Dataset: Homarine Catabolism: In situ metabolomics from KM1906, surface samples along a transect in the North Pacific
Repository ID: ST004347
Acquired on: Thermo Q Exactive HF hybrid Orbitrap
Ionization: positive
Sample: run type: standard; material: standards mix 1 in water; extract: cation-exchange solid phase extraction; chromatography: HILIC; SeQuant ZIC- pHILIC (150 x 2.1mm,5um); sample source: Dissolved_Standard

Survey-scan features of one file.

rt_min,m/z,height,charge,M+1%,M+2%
11.92,101.024,5.0e4,-,-,-
11.92,185.071,4.6e4,-,-,-
11.92,297.243,4.6e4,-,-,-
11.92,230.248,3.6e4,-,-,-
11.92,269.035,3.4e4,-,-,-
11.92,218.139,3.4e4,-,-,-
11.92,170.118,3.1e4,-,-,-
11.92,175.071,2.6e4,-,-,-
11.94,214.059,1.1e5,-,-,-
11.94,74.024,7.4e4,-,-,-
11.94,381.104,6.0e4,-,-,-
11.94,183.010,6.0e4,-,-,-
11.94,130.098,5.1e4,-,-,-
11.94,162.035,4.9e4,-,-,-
11.94,234.186,3.8e4,-,-,-
11.94,199.083,3.4e4,-,-,-
11.94,254.081,3.3e4,-,-,-
11.94,89.035,3.0e4,-,-,-
11.94,140.991,2.8e4,-,-,-
11.94,680.481,2.7e4,-,-,-
11.95,141.066,1.1e5,-,-,-
11.95,178.009,1.0e5,-,-,-
11.95,160.074,1.0e5,-,-,-
11.95,178.059,9.2e4,-,-,-
11.95,220.067,7.4e4,-,-,-
11.95,340.029,7.2e4,-,-,-
11.95,227.254,5.6e4,-,-,-
11.95,98.024,4.5e4,-,-,-
11.95,250.051,2.6e4,-,-,-
11.97,166.966,9.7e4,-,-,-
11.97,205.086,3.4e4,-,-,-
11.97,313.027,3.0e4,-,-,-
11.97,269.108,3.0e4,-,-,-
11.97,309.315,2.5e4,-,-,-
11.97,66.035,2.4e4,-,-,-
11.98,87.092,3.8e4,-,-,-
11.98,279.119,3.5e4,-,-,-
11.98,181.110,2.9e4,-,-,-
11.98,112.076,2.8e4,-,-,-
11.98,232.155,2.8e4,-,-,-
12.00,60.058,1.2e5,-,-,-
12.00,204.046,7.3e4,-,-,-
12.00,237.108,7.1e4,-,-,-
12.00,84.064,6.0e4,-,-,-
12.00,241.155,6.0e4,-,-,-
12.00,194.005,5.5e4,-,-,-
12.00,98.061,4.0e4,-,-,-
12.00,370.019,3.8e4,-,-,-
12.00,156.964,3.5e4,-,-,-
12.00,208.128,3.5e4,-,-,-
12.00,355.368,3.3e4,-,-,-
12.00,227.251,3.1e4,-,-,-
12.00,365.130,3.0e4,-,-,-
12.01,214.012,1.3e5,-,-,-
12.01,340.349,2.8e4,-,-,-
12.01,167.143,2.6e4,-,-,-
12.01,101.108,2.6e4,-,-,-
12.03,357.112,6.7e4,-,-,-
12.03,181.063,5.1e4,-,-,-
12.03,112.087,4.3e4,-,-,-
12.03,85.048,4.0e4,-,-,-
12.03,126.067,3.4e4,-,-,-
12.03,153.994,3.3e4,-,-,-
12.03,187.133,3.2e4,-,-,-
12.03,368.425,2.9e4,-,-,-
12.03,279.232,2.6e4,-,-,-
12.03,109.065,2.4e4,-,-,-
12.05,142.050,5.3e4,-,-,-
12.05,179.990,4.3e4,-,-,-
12.05,148.040,2.5e4,-,-,-
12.06,247.039,3.4e4,-,-,-
12.06,131.082,2.6e4,-,-,-
12.08,200.042,7.0e4,-,-,-
12.08,139.050,4.1e4,-,-,-
12.08,172.116,3.7e4,-,-,-
12.08,193.159,3.6e4,-,-,-
12.09,211.011,4.6e4,-,-,-
12.09,140.144,3.3e4,-,-,-
12.09,184.995,3.1e4,-,-,-
12.09,230.175,3.0e4,-,-,-
12.11,125.973,4.9e4,-,-,-
12.11,227.164,3.2e4,-,-,-
12.11,139.123,3.0e4,-,-,-
12.11,120.056,2.4e4,-,-,-
12.12,196.995,3.9e4,-,-,-
12.12,174.113,3.1e4,-,-,-
12.12,96.056,3.0e4,-,-,-
12.12,126.980,2.4e4,-,-,-
12.14,243.027,8.0e4,-,-,-
12.14,342.927,4.1e4,-,-,-
12.14,143.107,3.6e4,-,-,-
12.14,239.201,2.6e4,-,-,-
12.15,167.987,7.7e4,-,-,-
12.15,143.981,3.5e4,-,-,-
12.15,185.997,2.9e4,-,-,-
12.15,324.077,2.7e4,-,-,-
12.15,156.964,2.6e4,-,-,-
12.17,188.948,8.7e4,-,-,-
12.17,181.997,5.9e4,-,-,-
12.17,284.995,3.4e4,-,-,-
12.18,170.998,6.4e4,-,-,-
12.18,279.128,3.7e4,-,-,-
12.18,563.109,3.1e4,-,-,-
12.18,129.066,2.4e4,-,-,-
12.20,138.055,3.5e4,-,-,-
12.20,111.068,3.4e4,-,-,-
12.20,269.211,3.2e4,-,-,-
12.20,183.993,2.8e4,-,-,-
12.20,383.400,2.7e4,-,-,-
12.20,151.112,2.7e4,-,-,-
12.20,241.180,2.6e4,-,-,-
12.21,184.980,4.5e4,-,-,-
12.21,317.084,4.3e4,-,-,-
12.21,167.143,3.1e4,-,-,-
12.21,129.091,2.9e4,-,-,-
12.21,315.301,2.6e4,-,-,-
12.21,284.197,2.5e4,-,-,-
12.23,117.960,7.0e4,-,-,-
12.23,459.065,3.2e4,-,-,-
12.23,140.991,2.9e4,-,-,-
12.23,125.108,2.5e4,-,-,-
12.23,245.195,2.4e4,-,-,-
12.23,185.013,2.4e4,-,-,-
12.24,162.998,4.3e4,-,-,-
12.24,198.017,3.1e4,-,-,-
12.24,190.071,2.9e4,-,-,-
12.24,96.081,2.9e4,-,-,-
12.24,154.086,2.8e4,-,-,-
12.24,271.943,2.6e4,-,-,-
12.26,183.018,5.2e4,-,-,-
12.26,199.010,4.1e4,-,-,-
12.26,235.983,3.8e4,-,-,-
12.26,182.980,3.2e4,-,-,-
12.26,437.083,2.9e4,-,-,-
12.26,288.254,2.5e4,-,-,-
12.27,144.138,3.4e4,-,-,-
12.29,443.135,5.1e4,-,-,-
12.29,320.079,4.6e4,-,-,-
12.29,209.911,2.9e4,-,-,-
12.29,212.053,2.9e4,-,-,-
12.29,144.066,2.7e4,-,-,-
12.29,280.163,2.6e4,-,-,-
12.30,186.186,3.2e4,-,-,-
12.30,197.079,3.0e4,-,-,-
12.30,314.147,2.8e4,-,-,-
12.30,227.089,2.4e4,-,-,-
12.32,211.039,5.3e4,-,-,-
12.32,329.914,3.3e4,-,-,-
12.32,98.962,2.6e4,-,-,-
12.32,162.076,2.5e4,-,-,-
12.32,337.972,2.4e4,-,-,-
12.33,151.976,3.1e4,-,-,-
12.33,239.128,2.8e4,-,-,-
12.35,60.058,1.2e5,-,-,-
12.35,255.970,5.7e4,-,-,-
12.35,184.002,5.7e4,-,-,-
12.35,249.961,5.0e4,-,-,-
12.35,138.055,3.3e4,-,-,-
12.35,233.021,2.5e4,-,-,-
12.36,134.081,2.6e4,-,-,-
12.36,92.071,2.6e4,-,-,-
12.36,147.978,2.4e4,-,-,-
12.38,347.883,8.0e4,-,-,-
12.38,340.932,4.9e4,-,-,-
12.38,227.184,2.8e4,-,-,-
12.38,82.053,2.8e4,-,-,-
12.38,108.045,2.4e4,-,-,-
12.40,175.019,7.8e4,-,-,-
12.40,116.972,5.3e4,-,-,-
12.40,196.013,5.0e4,-,-,-
12.40,185.997,3.0e4,-,-,-
12.40,257.965,2.6e4,-,-,-
12.41,367.869,5.0e4,-,-,-
12.41,197.001,3.9e4,-,-,-
12.41,239.237,2.7e4,-,-,-
12.41,330.073,2.6e4,-,-,-
12.41,269.108,2.5e4,-,-,-
12.41,301.923,2.4e4,-,-,-
12.43,240.143,4.1e4,-,-,-
12.44,222.950,1.1e5,-,-,-
12.44,216.980,9.8e4,-,-,-
12.44,212.975,6.3e4,-,-,-
12.44,232.912,5.6e4,-,-,-
12.44,203.074,4.6e4,-,-,-
12.44,371.327,2.5e4,-,-,-
12.46,60.058,1.1e5,-,-,-
12.46,272.970,8.2e4,-,-,-
12.46,213.073,8.0e4,-,-,-
12.46,184.995,3.3e4,-,-,-
12.47,345.887,9.1e4,-,-,-
12.47,230.248,3.4e4,-,-,-
12.47,239.128,2.6e4,-,-,-
12.47,401.153,2.6e4,-,-,-
12.47,251.957,2.5e4,-,-,-
12.49,210.930,1.0e5,-,-,-
12.49,202.964,8.4e4,-,-,-
12.49,170.979,4.6e4,-,-,-
12.49,161.129,3.2e4,-,-,-
12.49,211.906,2.7e4,-,-,-
12.49,110.061,2.4e4,-,-,-
